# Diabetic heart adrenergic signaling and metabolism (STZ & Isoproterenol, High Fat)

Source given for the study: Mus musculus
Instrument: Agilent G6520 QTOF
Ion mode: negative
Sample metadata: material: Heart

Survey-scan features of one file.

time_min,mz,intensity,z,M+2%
32.22,180.990,6.5e2,-,-
32.22,171.139,5.6e2,-,-
32.23,111.001,8.7e2,-,-
32.25,289.064,1.0e3,-,-
32.25,230.919,7.6e2,-,-
32.25,280.982,7.1e2,-,-
32.25,430.980,6.3e2,-,-
32.27,318.882,9.4e2,-,-
32.27,138.943,5.8e2,-,-
32.28,284.268,7.2e2,-,-
32.30,332.273,7.0e2,-,-
32.33,193.056,7.8e2,-,-
32.33,318.886,6.4e2,-,-
32.35,465.134,1.0e3,-,-
32.35,291.087,9.9e2,-,-
32.35,256.239,7.0e2,-,-
32.35,828.648,5.9e2,-,-
32.37,329.289,7.4e2,-,-
32.38,392.291,9.6e2,-,-
32.40,367.240,6.7e2,-,-
32.40,230.988,5.9e2,-,-
32.40,318.148,5.6e2,-,-
32.43,599.231,8.1e2,-,-
32.43,330.979,6.7e2,-,-
32.45,1017.958,8.0e2,-,-
32.45,234.926,7.9e2,-,-
32.45,396.860,5.7e2,-,-
32.45,265.027,5.6e2,-,-
32.47,284.268,8.5e2,-,-
32.48,275.108,1.2e3,-,-
32.48,367.245,9.0e2,-,-
32.48,174.954,8.9e2,-,-
32.48,138.942,7.4e2,-,-
32.50,265.149,1.1e3,-,-
32.50,157.123,7.2e2,-,-
32.50,230.985,6.6e2,-,-
32.52,325.024,8.3e2,-,-
32.52,691.977,7.2e2,-,-
32.52,745.931,5.7e2,-,-
32.53,188.939,7.9e2,-,-
